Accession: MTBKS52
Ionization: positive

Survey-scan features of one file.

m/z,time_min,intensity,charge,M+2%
565.544,16.02,7.1e1,-,-
569.576,16.02,6.1e1,-,-
670.624,16.02,4.8e1,-,-
140.993,16.02,3.7e1,-,-
466.427,16.02,3.0e1,-,-
566.892,16.02,2.1e1,-,-
505.244,16.02,2.1e1,-,-
479.445,16.02,1.5e1,-,-
749.695,16.02,1.4e1,-,-
101.007,16.02,1.0e1,-,-
644.602,16.03,7.0e1,-,-
586.522,16.03,5.9e1,-,-
704.697,16.03,5.1e1,-,-
549.508,16.03,4.7e1,-,-
601.549,16.03,3.8e1,-,-
182.965,16.03,2.7e1,-,-
756.720,16.03,2.4e1,-,-
142.989,16.03,1.6e1,-,-
250.175,16.03,1.4e1,-,-
408.352,16.03,1.1e1,-,-
686.652,16.04,5.3e1,-,-
663.659,16.04,5.0e1,-,-
718.697,16.04,4.2e1,-,-
413.274,16.04,3.7e1,-,-
528.536,16.04,3.3e1,-,-
481.453,16.04,1.9e1,-,-
301.147,16.04,1.1e1,-,-
725.629,16.05,1.3e1,-,-
115.964,16.05,1.2e1,-,-
515.521,16.05,1.2e1,-,-
642.594,16.06,5.1e1,-,-
494.461,16.06,4.3e1,-,-
730.694,16.06,3.5e1,-,-
714.684,16.06,3.5e1,-,-
472.479,16.06,1.9e1,-,-
494.470,16.07,4.8e1,-,-
589.534,16.07,4.2e1,-,-
384.342,16.07,3.0e1,-,-
485.349,16.07,2.1e1,-,-
478.440,16.07,1.9e1,-,-
143.069,16.07,1.9e1,-,-
508.487,16.08,6.2e1,-,-
551.524,16.08,6.1e1,-,-
546.503,16.08,5.6e1,-,-
496.488,16.08,4.9e1,-,-
653.651,16.08,4.4e1,-,-
470.463,16.08,3.4e1,-,-
544.483,16.08,3.2e1,-,-
701.661,16.08,3.1e1,-,-
678.677,16.08,6.1e1,-,-
583.595,16.08,5.0e1,-,-
677.678,16.08,4.9e1,-,-
541.541,16.08,4.1e1,-,-
528.551,16.08,4.1e1,-,-
601.536,16.08,3.8e1,-,-
362.929,16.08,3.3e1,-,-
623.619,16.09,5.9e1,-,-
670.617,16.09,4.5e1,-,-
730.712,16.09,3.3e1,-,-
186.983,16.09,3.0e1,-,-
742.701,16.09,2.7e1,-,-
731.725,16.09,1.9e1,-,-
591.569,16.10,6.4e1,-,-
672.636,16.10,4.9e1,-,-
611.625,16.10,4.4e1,-,-
746.734,16.10,2.6e1,-,-
452.416,16.10,1.5e1,-,-
520.479,16.11,6.0e1,-,-
577.542,16.11,5.9e1,-,-
687.668,16.11,3.5e1,-,-
500.516,16.11,3.4e1,-,-
671.619,16.11,3.1e1,-,-
699.631,16.11,2.7e1,-,-
493.453,16.11,1.8e1,-,-
476.413,16.11,1.5e1,-,-
609.607,16.12,7.0e1,-,-
615.563,16.12,4.8e1,-,-
575.526,16.12,4.8e1,-,-
661.629,16.12,4.6e1,-,-
702.686,16.12,4.5e1,-,-
629.565,16.12,4.4e1,-,-
521.475,16.12,2.9e1,-,-
469.928,16.12,1.7e1,-,-
623.628,16.13,7.1e1,-,-
621.604,16.13,6.8e1,-,-
555.559,16.13,5.7e1,-,-
670.628,16.13,4.5e1,-,-
521.490,16.13,3.5e1,-,-
730.726,16.13,3.1e1,-,-
507.463,16.13,2.8e1,-,-
527.542,16.13,2.8e1,-,-
490.432,16.13,2.2e1,-,-
519.473,16.13,2.0e1,-,-
664.668,16.13,7.1e1,-,-
638.638,16.13,6.7e1,-,-
541.552,16.13,4.2e1,-,-
523.490,16.13,3.9e1,-,-
566.879,16.13,2.4e1,-,-
617.568,16.14,6.0e1,-,-
675.658,16.14,4.1e1,-,-
383.295,16.14,2.8e1,-,-
740.699,16.14,2.4e1,-,-
712.661,16.14,2.2e1,-,-
136.019,16.14,2.0e1,-,-
603.562,16.15,5.7e1,-,-
600.543,16.15,5.5e1,-,-
572.511,16.15,4.7e1,-,-
689.668,16.15,4.6e1,-,-
537.520,16.15,4.5e1,-,-
506.475,16.15,3.6e1,-,-
514.529,16.15,2.9e1,-,-
719.686,16.15,2.8e1,-,-
145.955,16.15,2.0e1,-,-
729.692,16.15,1.8e1,-,-
617.580,16.16,6.2e1,-,-
498.498,16.16,4.6e1,-,-
157.080,16.16,4.5e1,-,-
561.507,16.16,3.8e1,-,-
533.484,16.16,2.6e1,-,-
711.646,16.16,1.8e1,-,-
663.645,16.17,5.0e1,-,-
549.516,16.17,4.7e1,-,-
482.468,16.17,4.3e1,-,-
706.706,16.17,3.8e1,-,-
111.520,16.17,3.6e1,-,-
641.581,16.17,3.6e1,-,-
105.955,16.17,1.7e1,-,-
658.624,16.18,6.3e1,-,-
679.662,16.18,4.5e1,-,-
589.538,16.18,4.1e1,-,-
544.490,16.18,3.7e1,-,-
511.495,16.18,3.5e1,-,-
573.516,16.18,3.4e1,-,-
521.484,16.18,3.1e1,-,-
441.317,16.18,2.8e1,-,-
656.603,16.19,5.4e1,-,-
682.628,16.19,4.1e1,-,-
601.546,16.19,3.8e1,-,-
518.464,16.19,3.8e1,-,-
659.615,16.19,3.7e1,-,-
509.489,16.19,2.6e1,-,-
702.857,16.19,2.3e1,-,-
170.094,16.19,1.4e1,-,-
743.711,16.19,1.4e1,-,-
327.249,16.19,1.3e1,-,-
591.559,16.19,7.1e1,-,-
546.494,16.19,5.9e1,-,-
542.556,16.19,4.2e1,-,-
527.532,16.19,3.8e1,-,-
744.706,16.19,2.0e1,-,-
456.842,16.19,1.3e1,-,-
688.671,16.20,5.8e1,-,-
583.580,16.20,4.8e1,-,-
700.665,16.20,4.7e1,-,-
523.501,16.20,3.9e1,-,-
111.518,16.20,2.8e1,-,-
509.480,16.20,2.7e1,-,-
557.460,16.20,2.0e1,-,-
113.016,16.20,1.5e1,-,-
577.548,16.21,6.2e1,-,-
675.642,16.21,4.5e1,-,-
702.675,16.21,4.3e1,-,-
696.641,16.21,3.5e1,-,-
691.688,16.21,3.0e1,-,-
456.452,16.21,2.1e1,-,-
490.428,16.21,2.0e1,-,-
393.306,16.21,1.2e1,-,-
579.558,16.22,7.3e1,-,-
158.964,16.22,6.8e1,-,-
663.662,16.22,5.6e1,-,-
532.479,16.22,4.9e1,-,-
661.647,16.22,4.4e1,-,-
629.574,16.22,4.3e1,-,-
598.618,16.22,3.5e1,-,-
492.444,16.22,2.9e1,-,-
635.624,16.23,6.3e1,-,-
631.593,16.23,4.8e1,-,-
486.501,16.23,2.5e1,-,-
487.365,16.23,2.3e1,-,-
385.297,16.23,1.8e1,-,-
115.085,16.23,1.6e1,-,-
438.396,16.23,1.0e1,-,-
560.520,16.24,6.0e1,-,-
430.906,16.24,5.9e1,-,-
690.669,16.24,4.9e1,-,-
659.620,16.24,4.4e1,-,-
559.495,16.24,3.4e1,-,-
682.599,16.24,2.9e1,-,-
443.325,16.24,2.7e1,-,-
543.448,16.24,1.8e1,-,-
741.673,16.24,1.7e1,-,-
100.009,16.24,1.3e1,-,-
510.493,16.24,6.5e1,-,-
569.574,16.24,6.0e1,-,-
614.554,16.24,5.9e1,-,-
639.638,16.24,4.2e1,-,-
724.654,16.24,2.7e1,-,-
498.908,16.24,2.5e1,-,-
652.666,16.25,6.9e1,-,-
157.083,16.25,5.4e1,-,-
